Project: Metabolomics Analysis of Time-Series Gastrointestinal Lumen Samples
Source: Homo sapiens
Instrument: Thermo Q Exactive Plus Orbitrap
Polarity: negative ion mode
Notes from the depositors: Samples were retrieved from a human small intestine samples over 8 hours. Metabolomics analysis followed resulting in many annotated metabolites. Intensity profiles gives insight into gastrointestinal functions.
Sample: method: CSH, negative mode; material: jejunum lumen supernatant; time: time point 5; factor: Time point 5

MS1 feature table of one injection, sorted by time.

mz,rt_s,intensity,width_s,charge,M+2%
223.0187,183,2.4e5,3,-,-
358.9445,183,2.0e5,5,-,-
215.0808,183,1.0e5,7,-,-
157.0853,183,8.3e4,6,-,-
139.0054,184,7.1e5,3,-,-
449.3102,184,4.4e5,3,-,-
202.9859,184,2.9e5,5,-,-
393.2937,184,2.8e5,6,-,-
142.0186,184,3.5e5,31,-,-
314.9265,184,2.9e5,36,-,-
246.9799,184,2.1e5,4,-,-
369.2993,184,1.9e5,3,-,-
311.1673,184,2.3e5,6,-,-
483.3263,185,1.5e5,2,-,-
242.9841,185,1.1e5,1,-,-
288.9076,186,2.8e5,6,-,-
116.9707,186,1.6e5,4,-,-
508.3397,186,1.6e5,3,-,-
268.9001,186,1.1e5,4,-,-
474.8519,186,8.4e4,5,-,-
209.9332,186,1.3e5,4,-,-
213.0226,186,1.1e5,4,-,-
470.2666,186,1.0e5,5,-,-
445.2198,187,3.6e5,6,1,43
234.9197,187,3.0e5,8,-,-
137.0258,187,2.1e5,3,-,-
213.1341,187,1.5e5,6,-,-
124.9667,187,9.3e4,3,-,-
173.9559,187,3.2e5,7,1,33
233.9228,187,2.0e5,6,-,-
923.5033,187,1.1e5,2,-,-
121.0278,187,8.4e4,6,-,-
758.5012,188,7.6e5,2,1,7
286.9107,188,6.3e5,5,-,-
461.2475,188,3.3e5,2,2,-
155.9453,188,2.2e5,7,-,-
156.9958,188,9.5e4,7,-,-
210.9303,188,5.5e5,6,-,-
232.9781,188,2.8e5,7,-,-
292.8903,188,2.7e5,6,1,-
310.9009,188,2.1e5,6,-,-
262.0199,188,1.6e5,6,-,-
142.9773,188,1.4e5,4,-,-
226.0896,188,1.3e5,2,-,-
287.9103,188,1.2e5,3,-,-
297.9965,188,1.1e5,4,-,-
215.0807,188,1.1e5,2,-,-
305.0220,188,1.1e5,7,-,-
135.0342,188,2.0e5,5,-,-
292.9447,188,1.6e5,4,-,-
382.9137,188,9.7e4,3,-,-
146.0231,188,9.6e4,3,-,-
364.8877,188,9.1e4,4,-,-
381.2271,189,8.2e5,3,1,-
417.2038,189,8.6e5,3,1,41
116.9708,189,1.5e5,4,-,-
276.9417,189,1.1e5,6,-,-
469.2640,190,3.6e5,21,-,-
427.2324,190,3.4e5,3,1,-
409.2430,190,1.5e5,16,-,-
116.9269,190,1.3e5,5,-,-
139.0054,190,6.2e5,8,-,-
256.2352,190,2.7e5,34,-,-
118.0281,190,1.2e5,8,-,-
227.2005,190,1.1e5,6,-,-
378.2745,191,5.1e5,3,-,-
137.0258,191,3.0e5,2,-,-
492.3603,191,2.1e5,2,-,-
450.3126,191,1.6e5,2,-,-
464.3285,191,5.0e5,7,-,-
488.3103,191,2.1e5,4,-,-
486.3105,191,1.8e5,3,-,-
344.1340,191,1.7e5,5,-,-
199.1690,191,1.4e5,1,-,-
443.2996,192,6.7e5,3,1,-
358.1497,192,4.7e5,4,-,-
500.3258,192,3.4e5,4,-,-
394.2617,192,2.4e5,3,-,-
434.3366,192,1.3e5,5,-,-
468.3131,192,8.3e5,3,1,-
281.2473,192,5.8e5,4,-,-
281.9549,192,4.1e5,2,-,-
463.3043,192,3.4e5,2,-,-
332.2688,192,2.7e5,3,-,-
114.3287,192,2.4e5,2,-,-
529.2715,192,1.6e5,3,-,-
297.1514,192,1.3e5,4,-,-
465.3243,192,1.1e5,5,-,-
343.2181,192,9.5e4,3,-,-
725.5730,192,3.3e5,2,-,-
405.2580,192,1.3e5,3,-,-
293.1748,193,7.7e5,4,-,-
421.2975,193,5.5e5,3,-,-
671.5186,193,5.0e5,3,-,-
341.2214,193,4.5e5,4,-,-
135.0343,193,3.6e5,5,-,-
345.2800,193,1.7e5,2,-,-
483.3259,193,1.7e5,6,-,-
730.6258,193,1.2e5,3,-,-
323.2556,193,1.1e5,3,-,-
140.9997,193,8.7e5,59,-,-
487.3066,193,7.7e5,4,-,-
383.2418,193,6.5e5,3,-,-
491.3576,193,6.3e5,5,-,-
449.3107,193,5.3e5,5,-,-
439.2817,193,3.0e5,6,-,-
156.9958,194,2.2e5,1,-,-
417.3205,194,6.4e5,3,1,74
212.0516,194,2.4e5,4,-,-
171.1375,194,2.0e5,12,-,-
414.8860,195,1.3e5,2,-,-
118.0282,195,1.3e5,6,-,-
760.5171,196,2.4e5,2,-,-
142.0395,196,1.4e5,3,-,-
279.2316,196,1.3e5,10,-,-
135.0340,197,2.1e5,4,-,-
199.1691,197,1.3e5,3,-,-
242.9844,197,1.1e5,2,-,-
405.2663,198,1.4e5,3,-,-
409.2433,198,1.8e5,4,-,-
734.5346,198,2.8e5,2,1,-
212.0477,198,1.8e5,4,-,-
393.2761,199,3.7e5,2,-,-
395.2738,199,2.2e5,2,-,-
220.0189,199,1.7e5,5,-,-
447.2168,199,1.7e5,10,1,-
710.5347,199,1.6e5,2,-,-
483.3259,199,1.6e5,3,-,-
374.8932,199,1.2e5,8,-,-
648.3684,199,1.1e5,4,-,-
443.3360,199,1.1e5,2,-,-
404.3084,199,9.8e4,2,-,-
300.9109,199,9.6e4,5,-,-
210.9303,199,5.7e5,49,-,-
173.9560,199,3.1e5,111,-,-
135.0342,199,2.4e5,4,-,-
126.9996,199,6.9e5,9,-,-
469.2641,199,3.8e5,25,-,-
254.9599,199,2.3e5,36,-,-
137.0258,199,2.1e5,4,-,-
332.2694,199,1.7e5,2,-,-
760.5173,200,7.1e5,2,1,20
276.9419,200,1.2e5,4,-,-
156.9794,200,1.0e5,5,-,-
215.0804,200,8.2e4,7,-,-
116.9269,200,1.5e5,4,-,-
450.3129,201,8.1e4,8,-,-
212.0958,202,2.4e5,8,-,-
213.0879,202,1.6e5,5,-,-
445.2200,202,3.7e5,23,1,-
523.1970,202,9.6e4,2,-,-
212.1024,202,2.1e5,4,-,-
393.2828,203,1.9e5,4,-,-
137.0259,204,2.6e5,3,-,-
334.1053,204,1.1e5,2,-,-
142.9773,204,1.0e5,6,-,-
736.4904,204,1.9e5,2,1,-
364.8878,204,1.1e5,6,-,-
215.0812,205,1.2e5,2,-,-
213.0190,205,1.5e5,6,-,-
292.8903,206,2.9e5,49,-,-
292.9447,206,1.7e5,15,-,-
212.0480,206,1.8e5,4,-,-
213.0889,206,1.7e5,3,-,-
209.9332,206,1.2e5,3,-,-
212.0959,206,2.4e5,3,-,-
383.3516,207,2.5e5,5,1,-
311.2947,207,1.1e5,4,-,-
269.2477,207,1.1e5,1,-,-
157.0142,207,1.0e5,3,-,-
284.9894,207,9.9e4,12,-,-
212.9263,208,3.1e5,9,-,-
137.0259,208,2.0e5,5,-,-
215.0810,209,9.0e4,2,-,-
742.5065,209,2.3e5,2,-,-
213.0885,209,1.6e5,3,-,-
297.2788,209,6.1e5,2,1,-
449.3109,209,3.1e5,8,1,-
135.0342,209,2.2e5,9,-,-
492.3596,209,1.3e5,3,-,-
215.0804,210,9.0e4,7,-,-
233.1540,210,8.6e4,8,-,-
232.9781,210,2.6e5,21,-,-
297.9964,211,2.0e5,5,-,-
212.1090,211,1.4e5,3,-,-
290.9036,211,8.8e4,9,-,-
126.9996,211,7.0e5,11,-,-
336.9086,211,1.1e5,8,-,-
287.9103,212,1.4e5,4,-,-
286.9108,212,6.4e5,49,-,-
230.0478,212,8.7e4,19,-,-
156.9418,212,2.7e5,24,-,-
370.2424,212,1.8e5,4,-,-
447.2166,212,1.8e5,5,-,-
116.9269,212,1.7e5,3,-,-
394.2615,212,1.7e5,3,-,-
482.3312,212,1.6e5,4,-,-
694.4646,213,4.4e5,2,1,-
212.0441,213,1.4e5,7,-,-
284.9894,213,9.5e4,6,-,-
431.3361,213,4.4e5,3,1,-
288.9076,213,3.5e5,49,-,-
268.9003,213,1.4e5,4,-,-
227.2006,213,1.2e5,4,-,-
407.2919,214,1.4e5,2,-,-
114.9347,214,9.7e4,4,-,-
137.0259,214,2.0e5,5,-,-
364.8879,214,1.4e5,1,-,-
397.3307,214,2.1e5,2,-,-
118.9679,214,1.1e5,5,-,-
121.0278,214,9.9e4,6,-,-
213.0884,215,1.4e5,4,-,-
213.1353,215,1.4e5,10,-,-
138.0180,215,9.0e4,3,-,-
483.3261,215,1.8e5,5,-,-
240.9443,215,1.2e5,2,-,-
762.5327,215,2.9e5,2,1,-
855.5007,215,1.3e5,1,-,-
175.9516,215,1.1e5,6,-,-
234.9196,216,3.8e5,97,-,-
137.0258,216,1.6e5,2,-,-
404.8955,216,1.1e5,3,-,-
148.1116,216,1.9e5,4,-,-
242.9843,216,1.1e5,3,-,-
139.0054,217,3.3e5,11,-,-
334.1055,217,8.0e4,12,-,-
536.3702,217,1.2e5,3,-,-
270.8973,217,1.1e5,10,-,-
344.9293,217,1.1e5,2,-,-
233.9229,218,2.3e5,12,-,-
738.5061,218,7.8e5,3,1,-
212.0205,218,8.5e5,2,-,-
135.0341,218,2.3e5,8,-,-
126.9996,219,7.6e5,7,-,-
655.4193,219,1.0e5,1,-,-
339.3255,220,4.0e5,3,-,-
155.9454,220,2.1e5,48,-,-
712.5500,220,2.2e5,2,1,-
211.2264,220,2.0e5,2,-,-
573.4138,220,1.7e5,2,1,-
636.4099,220,1.3e5,2,-,-
344.1342,220,9.7e4,15,-,-
215.0809,220,8.9e4,8,-,-
619.4192,221,3.4e5,2,1,-
284.9894,221,1.1e5,2,-,-
459.3257,221,1.1e5,5,-,-
137.0259,221,2.6e5,12,-,-
391.2723,221,6.9e4,15,-,-
212.0513,222,2.3e5,38,-,-
396.9292,222,1.6e5,9,-,-
311.2945,223,1.9e5,3,-,-
276.9906,223,1.0e5,2,-,-
209.0032,223,1.0e5,5,-,-
744.5230,223,3.1e5,2,-,-
116.9708,224,2.2e5,9,-,-
197.0472,224,1.3e5,3,-,-
115.9190,224,9.9e4,3,-,-
215.0808,224,9.8e4,3,-,-
440.9476,224,9.3e4,9,-,-
396.3467,225,1.4e5,2,-,-
459.3254,225,1.5e5,2,-,-
358.9448,225,1.2e5,2,-,-
483.3262,225,1.6e5,4,-,-
212.0208,226,6.2e5,2,-,-
135.0341,226,2.2e5,5,-,-
212.0481,226,2.0e5,4,-,-
407.2820,227,3.4e5,3,1,52
336.9630,227,1.2e5,2,-,-
393.2974,227,4.9e5,3,1,-
379.2815,227,1.3e5,3,-,-
485.2591,227,1.2e5,2,-,-
474.8519,227,1.1e5,2,-,-
298.1290,227,1.1e5,8,-,-
475.3003,227,1.0e5,1,-,-
496.8884,227,9.1e4,3,-,-
139.0054,227,4.2e5,7,-,-
212.0993,227,1.9e5,13,-,-
369.2526,227,1.9e5,3,-,-
815.4975,227,1.8e5,2,1,-
507.3752,227,1.6e5,3,-,-
218.0053,228,1.1e5,18,-,-
142.0395,228,1.0e5,9,-,-
212.1343,228,5.8e5,3,-,-
393.2833,229,1.7e5,8,-,-
366.9925,229,1.0e5,3,-,-
314.9266,229,2.7e5,36,-,-
445.3522,229,2.7e5,3,-,-
794.5072,229,2.6e5,2,1,-
215.0812,229,9.5e4,2,-,-
831.5011,229,6.4e5,3,1,-
370.8673,229,1.3e5,3,-,-
337.3101,230,4.9e5,3,1,-
213.1356,230,1.5e5,8,-,-
621.4354,230,6.8e5,3,1,7
607.4202,230,1.3e5,2,-,-
857.5158,231,4.1e5,3,1,-
714.5065,231,3.2e5,4,1,-
322.8930,231,9.5e4,3,-,-
137.0259,232,1.6e5,5,-,-
118.0282,232,1.4e5,6,-,-
240.9445,232,1.0e5,11,-,-
633.4355,233,3.9e5,3,1,-
126.9996,234,7.9e5,16,-,-
139.0054,234,3.5e5,3,-,-
135.0342,234,2.6e5,8,-,-
394.2614,234,1.4e5,4,-,-
334.1054,234,9.9e4,8,-,-
159.9774,234,7.9e4,6,-,-
778.5127,235,1.5e5,2,1,-
474.8522,235,9.8e4,3,-,-
213.0195,235,1.4e5,8,-,-
304.2082,235,1.2e5,3,-,-
212.0402,235,1.0e5,3,-,-
269.2478,235,9.2e4,9,-,-
740.5222,236,6.0e5,4,1,23
119.0235,236,9.1e4,4,-,-
212.9263,236,3.6e5,10,-,-
211.2260,236,3.0e5,6,-,-
140.9998,237,8.0e5,29,-,-
387.0251,237,9.9e4,2,-,-
242.9843,237,8.1e4,12,-,-
212.0959,238,2.9e5,9,-,-
213.0888,238,1.7e5,4,-,-
336.9630,238,1.2e5,7,-,-
344.9292,238,1.1e5,5,-,-
913.5821,238,3.4e5,3,1,-
358.9448,238,1.2e5,3,-,-
118.9679,238,9.2e4,9,-,-
215.0668,239,7.0e4,5,-,-
227.2006,239,1.0e5,19,-,-
114.9346,239,9.3e4,8,-,-
156.9794,239,9.1e4,2,-,-
126.9996,239,8.4e5,11,-,-
325.3101,239,5.8e5,3,1,-
951.5733,240,7.7e5,3,1,47
135.0341,240,2.4e5,5,-,-
292.9449,240,1.6e5,2,-,-
212.0434,240,7.3e4,4,-,-
382.9138,241,1.4e5,5,-,-
215.0809,241,1.1e5,3,-,-
441.2789,241,1.1e5,4,-,-
276.9906,242,1.0e5,7,-,-
746.5374,242,7.5e4,2,-,-
135.0342,243,2.9e5,6,-,-
116.9268,243,1.7e5,3,-,-
213.0150,243,7.0e4,2,-,-
649.4300,243,2.0e5,2,-,-
393.2828,243,1.8e5,5,-,-
213.0889,243,1.7e5,3,-,-
220.0188,243,1.6e5,3,-,-
344.1343,243,1.6e5,2,-,-
137.0259,243,1.5e5,5,-,-
305.0221,243,1.5e5,4,-,-
394.2614,243,1.3e5,4,-,-
418.9115,243,1.2e5,4,-,-
316.1031,243,1.2e5,5,-,-
196.0236,243,1.0e5,4,-,-
638.4254,244,5.9e5,4,1,-
449.3107,244,5.6e5,4,1,-
575.4297,244,4.3e5,4,1,-
507.3735,244,2.2e5,3,-,-
386.3415,244,2.0e5,3,-,-
152.8516,244,1.8e5,3,-,-
648.3691,244,1.5e5,3,-,-
299.0050,244,1.4e5,5,-,-
158.8629,244,1.4e5,2,-,-
298.1289,244,1.4e5,2,-,-
215.0810,244,1.0e5,7,-,-
391.2721,244,8.7e4,23,-,-
212.0135,244,8.6e5,4,-,-
378.2746,244,3.4e5,3,-,-
166.0314,244,2.0e5,5,-,-
508.3475,244,1.5e5,4,-,-
230.0478,244,1.3e5,5,-,-
465.3238,244,1.1e5,3,-,-
440.9474,244,1.1e5,2,-,-
276.9419,245,1.1e5,4,-,-
412.9165,245,6.9e4,6,-,-
325.3100,246,4.4e5,3,1,-
400.8696,246,7.2e4,2,-,-
287.9103,246,1.1e5,12,-,-
364.8878,246,8.9e4,12,-,-
690.5058,246,8.7e4,2,-,-
915.5196,247,1.4e5,2,-,-
268.9002,247,1.3e5,4,-,-
310.9010,247,2.5e5,15,-,-
218.0053,247,9.5e4,17,-,-
233.9228,248,2.1e5,5,-,-
135.0341,248,2.2e5,1,-,-
137.0259,248,1.7e5,9,-,-
297.1518,248,1.0e5,9,-,-
142.9773,248,1.0e5,10,-,-
382.9139,250,1.2e5,6,-,-
146.0232,250,1.1e5,5,-,-
330.9988,250,9.0e4,14,-,-
286.9108,250,5.5e5,14,-,-
564.4013,250,1.6e5,3,-,-
236.9702,250,1.2e5,3,-,-
215.0808,250,8.2e4,4,-,-
716.5218,251,2.0e5,3,-,-
